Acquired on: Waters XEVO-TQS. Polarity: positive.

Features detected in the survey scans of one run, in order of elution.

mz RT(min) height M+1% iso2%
156.484 0.10 2.9e6 - -
165.578 0.12 2.1e6 - -
170.893 0.13 2.3e6 - -
106.276 0.13 1.9e6 - -
138.745 0.13 1.7e6 - -
130.227 0.15 2.7e6 - -
131.957 0.15 2.6e6 - -
170.957 0.15 2.2e6 - -
115.626 0.17 2.9e6 - -
131.252 0.17 2.9e6 - -
96.861 0.17 2.6e6 - -
138.809 0.17 2.6e6 - -
219.177 0.17 2.2e6 - -
85.910 0.17 2.0e6 - -
55.616 0.20 2.7e6 - -
155.844 0.20 2.6e6 - -
129.843 0.20 2.6e6 - -
102.177 0.20 2.3e6 - -
111.463 0.22 3.1e6 - -
97.053 0.22 2.8e6 - -
101.921 0.22 2.2e6 - -
133.814 0.22 2.2e6 - -
128.370 0.22 2.1e6 - -
139.001 0.22 2.1e6 - -
198.686 0.23 3.9e6 - -
219.113 0.23 3.4e6 - -
124.336 0.23 2.9e6 - -
99.999 0.23 2.3e6 - -
156.740 0.25 3.5e6 - -
123.503 0.25 3.2e6 - -
279.434 0.25 3.1e6 - -
165.834 0.25 2.7e6 - -
218.729 0.25 2.7e6 - -
167.115 0.25 2.0e6 - -
166.923 0.27 2.8e6 - -
218.793 0.27 2.4e6 - -
85.333 0.27 2.3e6 - -
56.129 0.28 3.5e6 - -
144.316 0.28 2.8e6 - -
56.257 0.28 2.8e6 - -
84.693 0.28 2.5e6 - -
166.090 0.28 2.4e6 - -
56.193 0.28 2.3e6 - -
100.128 0.28 2.2e6 - -
165.642 0.28 2.0e6 - -
115.562 0.30 2.7e6 - -
113.064 0.30 2.3e6 - -
183.060 0.30 2.1e6 - -
131.957 0.30 2.0e6 - -
165.962 0.32 3.7e6 - -
157.189 0.32 3.1e6 - -
99.359 0.32 2.3e6 - -
183.188 0.32 1.8e6 - -
87.959 0.33 3.1e6 - -
155.908 0.33 2.6e6 - -
219.177 0.33 2.3e6 - -
160.198 0.33 2.2e6 - -
218.857 0.35 3.3e6 - -
87.703 0.35 2.5e6 - -
88.279 0.35 2.4e6 - -
182.996 0.35 2.3e6 - -
177.873 0.35 2.1e6 - -
199.454 0.35 2.1e6 - -
124.848 0.35 2.0e6 - -
160.519 0.37 2.9e6 - -
129.907 0.37 2.6e6 - -
128.434 0.37 2.4e6 - -
128.370 0.38 2.9e6 - -
97.246 0.38 2.8e6 - -
170.957 0.38 2.2e6 - -
86.102 0.38 1.8e6 - -
156.612 0.40 3.1e6 - -
200.415 0.40 2.6e6 - -
143.740 0.40 2.5e6 - -
166.794 0.40 2.3e6 - -
171.277 0.42 2.7e6 - -
143.548 0.42 2.6e6 - -
177.489 0.42 2.6e6 - -
74.766 0.42 2.0e6 - -
60.612 0.43 3.1e6 - -
174.735 0.43 2.5e6 - -
129.843 0.43 2.3e6 - -
139.001 0.43 2.2e6 - -
133.814 0.43 2.2e6 - -
143.612 0.43 2.0e6 - -
96.861 0.43 1.9e6 - -
138.745 0.45 2.8e6 - -
159.942 0.45 2.7e6 - -
70.091 0.45 2.6e6 - -
171.085 0.45 2.3e6 - -
166.859 0.45 2.3e6 - -
116.330 0.45 2.0e6 - -
143.676 0.47 2.7e6 - -
166.026 0.47 2.3e6 - -
130.996 0.48 3.0e6 - -
142.523 0.48 2.9e6 - -
156.484 0.48 2.4e6 - -
130.099 0.48 1.8e6 - -
157.060 0.50 3.4e6 - -
218.857 0.50 2.6e6 - -
